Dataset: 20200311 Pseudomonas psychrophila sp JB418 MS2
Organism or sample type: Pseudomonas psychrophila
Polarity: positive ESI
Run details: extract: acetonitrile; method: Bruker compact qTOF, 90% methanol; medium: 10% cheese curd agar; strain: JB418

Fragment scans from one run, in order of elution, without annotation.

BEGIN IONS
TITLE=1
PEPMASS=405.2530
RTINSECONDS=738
359.2741 15
345.2457 15
337.2478 15
336.2485 15
331.2331 16
294.1341 18
293.1354 100
293.0157 14
288.1882 17
284.2692 30
236.0538 17
232.0942 42
213.0204 23
210.1368 20
197.1234 42
196.1141 73
195.0619 17
194.0986 41
181.0928 49
180.0807 45
179.0914 25
179.0693 20
178.0860 35
174.0548 17
172.1092 20
171.0664 27
165.0730 31
160.9739 14
158.0914 16
155.0703 18
155.0283 14
153.0684 30
152.0685 20
150.1286 22
149.0271 28
146.0116 19
END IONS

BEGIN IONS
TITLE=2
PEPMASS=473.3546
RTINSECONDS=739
471.3795 3
471.1053 3
288.0351 3
286.0353 4
270.0157 3
174.1110 7
173.1197 16
172.1171 100
END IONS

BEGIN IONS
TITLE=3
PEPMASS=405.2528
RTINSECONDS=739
403.2415 21
392.2352 19
390.2426 32
358.8422 21
355.2089 16
347.2815 16
336.2446 26
333.1990 19
331.2331 21
318.0899 18
293.1393 37
285.3123 21
284.2754 21
273.1836 21
219.0858 24
211.1526 21
210.1326 18
197.1230 16
196.1128 100
194.0957 17
191.1629 17
186.0322 29
182.0932 18
181.0981 28
180.0838 67
179.0893 21
178.0791 55
172.1156 18
171.0672 26
170.1102 16
168.0856 23
165.0706 16
164.0596 19
157.0866 16
153.0638 15
148.0579 17
END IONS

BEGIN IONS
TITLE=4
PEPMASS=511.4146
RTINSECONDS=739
509.3916 51
509.3467 43
509.2992 32
509.2513 56
495.1832 32
425.2342 24
410.3364 20
337.0925 20
311.2971 31
302.9612 20
284.3284 20
283.2642 100
279.2394 20
256.2573 49
240.9212 20
210.9036 20
172.1148 64
159.1191 19
149.1329 20
END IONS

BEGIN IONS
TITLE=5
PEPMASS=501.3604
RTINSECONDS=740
499.3717 100
457.3864 38
452.1359 39
320.2743 43
227.0177 36
215.1273 38
172.1136 69
END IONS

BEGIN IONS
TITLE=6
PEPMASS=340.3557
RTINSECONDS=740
338.3378 23
338.2801 24
322.1398 29
320.3327 39
302.1047 28
297.3101 34
297.2603 31
294.0988 37
280.2660 29
266.1181 24
262.2572 28
256.2575 34
256.0361 26
254.0887 28
228.0534 36
228.0259 32
214.2004 37
203.0263 28
198.0591 27
196.1309 29
195.1738 25
192.9931 34
192.0253 39
189.0831 25
187.0981 35
184.1828 25
180.9843 45
173.1825 33
173.1095 24
172.0287 32
167.1459 48
164.1682 26
163.1519 38
158.9757 22
149.1302 100
147.1220 31
END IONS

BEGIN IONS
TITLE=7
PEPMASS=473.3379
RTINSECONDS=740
473.3442 85
471.4266 2
471.4012 3
471.3616 2
471.1051 5
288.0317 4
174.1133 6
173.1211 15
172.1171 100
END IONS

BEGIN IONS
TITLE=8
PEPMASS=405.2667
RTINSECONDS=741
403.2608 24
390.2273 20
331.2097 17
303.1014 17
293.1788 37
293.1395 98
285.2578 20
283.2704 39
250.1339 22
210.1326 24
208.0295 17
207.1502 20
196.1089 100
195.1083 18
194.0900 46
191.0227 17
189.8054 19
184.8926 28
181.0894 35
180.1019 43
178.0804 29
177.1187 17
172.0780 20
167.0889 20
165.0272 25
156.0782 20
155.0652 37
END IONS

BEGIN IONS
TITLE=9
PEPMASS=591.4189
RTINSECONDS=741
589.4890 36
589.4224 100
525.3676 7
505.3749 7
477.3418 7
476.3537 9
475.3257 7
475.2480 6
421.3115 8
421.1496 12
376.1715 8
375.1578 10
321.2385 22
299.2218 7
295.2576 7
293.1956 10
275.1068 5
252.0767 6
247.2194 6
232.2174 6
155.1406 6
155.0019 7
145.9416 6
END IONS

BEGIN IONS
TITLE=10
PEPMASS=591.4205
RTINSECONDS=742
591.4221 55
589.5260 14
589.4265 100
578.3068 5
503.3741 24
477.3483 6
475.3401 6
470.1767 5
468.1149 7
447.3698 7
447.2964 8
423.1501 8
421.1581 6
419.2774 8
387.1987 6
375.1781 8
321.2457 22
304.2533 5
299.2636 5
299.2205 9
295.2274 7
293.3222 5
293.2097 10
278.2076 5
272.1879 7
271.1859 13
271.1249 5
230.0394 6
228.0211 5
224.1470 5
217.1945 7
200.0312 5
160.9780 5
156.1452 6
155.1616 5
147.0776 7
END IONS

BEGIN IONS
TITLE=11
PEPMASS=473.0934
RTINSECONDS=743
471.3546 4
471.1039 100
288.0349 2
286.0322 3
174.1122 2
173.1205 5
172.1159 43
END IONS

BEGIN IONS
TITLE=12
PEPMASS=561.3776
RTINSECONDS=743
559.4927 28
559.4316 78
559.3893 100
559.2653 35
558.4223 49
536.1926 28
532.3418 47
510.3451 28
479.0188 33
463.2729 35
441.2389 33
424.1755 28
414.3312 36
386.2136 33
383.3019 28
371.2446 32
355.3087 30
349.2133 37
345.1264 28
323.1088 30
318.2351 29
307.1671 54
305.0605 28
299.2172 29
265.2584 33
214.1608 31
191.1019 31
181.0902 35
175.1351 56
174.1285 56
173.1236 41
172.1141 31
170.0241 39
167.0737 41
158.0985 41
150.0693 49
END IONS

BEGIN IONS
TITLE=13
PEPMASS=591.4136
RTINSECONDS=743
589.8906 5
589.4303 100
571.3054 6
536.8583 6
504.4316 8
504.3682 18
503.3714 21
481.3839 9
470.1065 11
469.0993 8
466.2312 6
447.3129 6
422.2212 8
422.1474 6
421.1447 18
420.2964 7
420.2630 7
419.2962 8
387.2631 7
387.1653 7
384.0077 7
375.1628 11
373.1680 8
368.2252 5
340.2764 7
323.2551 5
321.2816 7
321.2370 22
299.2252 8
293.2513 8
293.1975 14
271.1934 5
247.2194 5
226.0494 5
203.0409 5
185.0039 6
END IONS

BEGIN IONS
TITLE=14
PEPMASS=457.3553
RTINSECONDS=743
457.3489 100
455.3928 2
455.3274 5
397.2865 1
341.2452 1
331.1168 1
320.2606 1
319.2476 1
310.2350 1
302.2439 2
277.2549 1
274.1805 1
256.2542 1
219.9870 2
219.2423 1
210.9994 1
206.0490 1
200.2049 1
183.1237 1
175.1518 1
172.1121 1
167.0971 1
164.9933 1
155.1431 1
END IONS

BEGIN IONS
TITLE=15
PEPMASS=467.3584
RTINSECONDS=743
465.3858 4
465.3296 5
465.2823 5
449.8380 2
381.1715 2
371.1870 2
356.1682 2
332.2497 2
300.0625 4
293.0990 3
286.0381 6
282.0478 2
280.0928 2
273.1297 3
268.0204 4
266.1054 3
263.0413 3
263.0171 3
261.1278 2
249.0574 2
231.0343 2
220.0138 3
219.0261 5
218.0704 3
208.0801 2
206.9888 2
206.0896 3
190.0658 2
182.0931 2
181.0638 2
175.9686 2
174.1099 3
172.1161 100
170.1187 3
164.9836 3
151.0091 2
END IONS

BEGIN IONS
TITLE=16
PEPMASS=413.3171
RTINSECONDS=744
413.3216 100
411.3892 2
411.3358 2
411.3010 2
399.2342 2
396.4888 2
389.2255 2
371.1635 3
345.2241 2
341.1926 2
339.2055 3
301.0799 2
283.2968 2
283.2652 2
282.0967 2
260.1103 2
260.0511 2
255.1527 2
233.1250 2
233.1001 2
226.0498 3
219.0507 2
202.0316 2
199.1019 2
198.9932 2
182.0972 3
172.9544 2
172.1671 2
158.0385 2
END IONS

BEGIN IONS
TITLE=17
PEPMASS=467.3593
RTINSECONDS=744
465.2972 4
465.2612 2
286.0365 8
268.0248 3
247.0685 2
219.0216 3
215.0109 2
213.0611 2
173.0707 2
172.1170 100
170.1107 2
END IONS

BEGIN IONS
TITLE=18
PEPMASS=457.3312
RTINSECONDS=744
455.3403 100
455.2758 25
383.1688 33
350.2406 23
348.3195 24
331.1088 39
322.2614 25
320.2506 52
313.1730 45
299.1871 23
219.0993 24
172.1171 41
158.0353 25
145.9994 27
END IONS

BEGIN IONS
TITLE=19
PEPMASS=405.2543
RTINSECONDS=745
405.2582 100
403.1770 1
391.2232 1
390.2221 2
389.2368 1
364.9219 2
360.2083 2
318.2320 1
315.1807 1
294.1324 2
293.1382 8
292.1290 4
288.1743 3
284.2729 1
277.1165 1
235.1187 1
211.1898 1
202.0235 1
200.1109 2
196.1109 11
194.0985 3
191.0628 1
188.0122 2
182.0953 2
181.1150 1
181.0831 2
180.0794 4
178.0855 3
174.1059 1
174.0173 1
171.0627 1
170.0647 2
165.0630 2
156.0919 2
156.0734 1
152.0682 1
END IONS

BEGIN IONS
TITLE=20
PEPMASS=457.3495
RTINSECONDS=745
457.3502 100
455.3524 4
441.2167 2
419.3358 1
387.2610 2
382.3030 1
332.1083 1
331.1367 3
331.0597 1
320.3148 1
320.2682 4
317.2029 1
294.2701 1
288.1429 1
274.0497 1
255.0645 2
252.8844 1
226.9598 2
219.9886 1
212.0620 1
210.1213 2
206.1564 1
192.0598 1
189.0115 1
176.0230 1
END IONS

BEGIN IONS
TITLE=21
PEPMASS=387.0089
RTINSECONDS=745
385.3781 2
385.2915 100
341.2177 3
325.3611 3
318.2437 2
295.3043 2
294.3108 6
286.0158 2
278.8296 3
232.1159 2
224.0939 2
217.1016 3
215.9485 3
213.9366 3
211.9347 5
208.0775 4
203.9383 3
201.9383 14
198.0861 2
181.9332 2
172.1279 9
END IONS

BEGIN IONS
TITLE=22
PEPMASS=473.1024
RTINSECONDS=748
473.1053 5
471.1001 5
288.0316 2
286.0322 3
174.1141 5
173.1201 13
172.1166 100
END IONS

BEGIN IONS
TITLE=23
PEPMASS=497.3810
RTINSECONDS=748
497.3790 100
495.8394 18
495.4589 9
495.3174 79
495.2621 6
494.4987 8
494.3277 5
475.4471 7
457.3434 4
453.4211 6
451.4375 13
429.2289 5
423.3737 6
397.8029 13
388.3077 5
377.2341 5
365.8106 9
363.2456 9
352.0989 4
345.1916 8
320.2524 7
296.2662 7
285.0158 5
257.2547 7
255.2397 8
236.2578 9
233.0880 6
229.0842 12
215.0925 10
208.1125 5
193.1234 10
178.0957 10
176.1200 11
162.1433 7
END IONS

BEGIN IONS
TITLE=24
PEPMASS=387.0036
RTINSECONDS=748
385.2905 100
215.9610 2
213.9321 3
211.9786 2
211.9361 3
205.0862 3
203.9408 7
201.9431 13
172.1171 9
END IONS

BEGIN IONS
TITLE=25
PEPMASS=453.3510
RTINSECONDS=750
453.3510 100
451.3692 26
451.2887 100
450.3050 8
437.3416 9
436.3570 10
425.3606 10
409.3033 8
383.2508 6
373.2340 12
368.2850 15
331.1191 8
329.1068 9
325.0888 10
318.2354 16
316.1104 14
315.1194 11
255.2308 6
254.2508 9
233.1142 11
227.1943 17
219.2110 22
216.1861 8
172.1223 16
158.0978 13
157.1157 11
155.0755 10
151.0462 11
147.1295 9
145.1263 18
END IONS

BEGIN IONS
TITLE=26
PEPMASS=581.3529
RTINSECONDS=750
579.5152 38
579.4365 48
579.3595 54
544.3861 48
511.4354 71
501.9766 60
470.2392 40
411.1920 58
379.2870 60
363.1481 44
355.1280 50
341.2527 79
291.1017 100
287.1456 60
264.1709 79
226.9878 56
214.1133 65
201.1134 83
199.1035 69
186.0794 83
170.0919 98
END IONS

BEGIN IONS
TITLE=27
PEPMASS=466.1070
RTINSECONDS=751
464.3082 59
463.3375 10
463.3001 19
435.1388 9
402.1653 16
383.3263 8
358.1757 10
356.1649 9
313.1178 9
302.1646 8
283.0426 8
263.0220 11
261.0670 13
260.0116 11
251.0040 10
249.9889 9
235.0349 12
233.0345 17
229.0495 16
219.0224 31
217.0086 14
216.1377 9
215.0033 19
207.0315 9
207.0007 10
205.0066 64
189.9820 11
180.0423 9
172.1166 100
171.9429 11
164.0868 8
159.0161 17
END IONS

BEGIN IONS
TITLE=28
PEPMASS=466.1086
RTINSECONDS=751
464.3414 37
464.2978 100
463.2985 15
411.3368 13
367.2864 12
356.1841 14
313.1444 16
295.0513 15
281.0495 13
277.2137 14
234.0200 13
232.0455 21
232.0171 14
231.0315 11
231.0038 26
229.0514 37
227.0252 11
220.0238 15
219.0271 34
218.0209 15
217.0044 12
206.9668 12
205.0126 33
201.9990 25
201.0091 12
200.0480 16
199.0904 13
189.0506 11
189.0033 13
186.0814 12
183.9993 11
172.1177 37
171.0229 12
161.9468 25
148.9425 16
147.9388 14
END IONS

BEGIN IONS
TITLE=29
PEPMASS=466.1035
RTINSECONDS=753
464.3102 100
434.1697 21
434.1188 24
432.1521 21
420.3773 21
391.2566 25
357.1946 21
338.1567 25
319.1421 23
314.1267 25
259.0460 22
252.1303 24
248.0656 21
246.0530 22
235.0254 20
233.0324 22
231.0452 33
229.0430 50
225.9695 23
221.0162 44
219.0184 84
218.9852 26
207.2366 22
207.0061 29
205.1105 29
205.0068 32
199.0898 27
189.0111 20
183.9459 21
182.0309 25
174.1201 31
172.1178 72
172.0143 25
170.1190 59
161.0141 25
159.0095 25
END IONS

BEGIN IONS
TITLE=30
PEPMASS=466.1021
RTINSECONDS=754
466.1007 46
464.2998 68
463.3741 18
463.2915 16
433.1199 11
357.1933 17
356.1714 13
281.0347 21
263.0277 43
262.1039 13
261.0803 15
256.0428 14
249.0444 13
247.0661 20
242.0160 11
234.0388 13
231.0318 37
230.0454 21
229.0458 20
229.0169 13
221.0195 22
219.0191 59
215.0036 40
214.0053 11
206.9975 12
206.0119 18
205.0557 13
205.0026 55
200.9872 15
197.0504 11
194.0344 14
190.9863 12
185.9815 15
173.1274 18
172.1178 100
158.9663 15
END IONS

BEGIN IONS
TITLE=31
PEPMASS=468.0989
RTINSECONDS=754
468.1034 3
466.1136 4
300.0523 2
286.0351 4
268.0258 2
229.0365 2
219.0168 4
215.0031 2
207.0040 3
205.0118 3
173.1203 2
172.1161 100
END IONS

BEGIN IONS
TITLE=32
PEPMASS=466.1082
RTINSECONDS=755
466.1068 44
464.3005 64
463.3105 16
433.1357 14
357.2288 13
356.1740 27
317.0781 12
271.0795 12
264.0357 15
263.0335 38
261.0710 15
261.0173 14
260.0018 12
254.0228 19
247.0492 31
236.9980 14
233.0358 16
231.0422 18
231.0016 12
230.0246 14
229.0418 24
222.0189 12
221.0192 31
219.0205 43
218.9886 12
216.9908 19
214.9976 50
207.9632 13
206.9982 20
205.0072 43
195.0554 18
191.9822 11
183.0669 15
172.1172 100
159.9526 11
144.9743 12
END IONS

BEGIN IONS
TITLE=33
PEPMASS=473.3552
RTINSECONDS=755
471.1072 2
288.0341 3
174.1151 5
173.1187 14
172.1163 100
END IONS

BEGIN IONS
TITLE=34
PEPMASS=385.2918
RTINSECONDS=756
385.2869 100
383.2989 2
380.3680 2
311.0755 2
262.0006 2
229.0272 2
215.9583 2
211.9381 5
203.9386 3
201.9386 11
200.9641 3
197.9399 3
183.9308 2
179.9714 2
178.9340 3
173.0795 2
172.1117 5
152.8730 2
148.9416 3
145.9501 4
145.0984 2
END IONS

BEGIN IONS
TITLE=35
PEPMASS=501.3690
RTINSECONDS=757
501.3755 100
499.4623 3
499.3842 3
499.3415 5
460.3342 3
415.2590 3
384.0829 4
383.0135 3
382.0251 7
358.2789 3
314.2009 3
300.9311 2
202.9877 2
178.9464 4
172.1200 5
END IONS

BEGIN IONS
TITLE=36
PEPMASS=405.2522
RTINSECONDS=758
403.2385 21
331.2088 18
293.1295 100
199.0954 30
196.1080 32
146.0981 18
END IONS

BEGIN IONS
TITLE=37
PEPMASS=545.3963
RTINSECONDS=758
545.4000 100
314.1002 3
END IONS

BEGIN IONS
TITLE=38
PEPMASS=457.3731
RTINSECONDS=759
457.3471 100
457.2733 27
END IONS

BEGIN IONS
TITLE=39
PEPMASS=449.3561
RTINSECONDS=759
449.3503 100
447.3472 4
447.2926 13
398.2052 4
378.1950 6
377.1937 3
374.1647 5
347.7342 6
338.2378 5
338.1907 6
337.2844 3
337.2313 21
337.1895 4
337.1537 16
336.1566 5
325.1437 4
265.2465 3
244.0778 4
243.1127 4
199.0939 4
197.0916 4
172.1082 3
171.0630 7
170.0903 4
156.0788 5
155.0686 5
END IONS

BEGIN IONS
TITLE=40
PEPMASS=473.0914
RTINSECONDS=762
471.3641 2
471.1039 100
286.0337 3
174.1132 2
173.1195 5
172.1164 44
END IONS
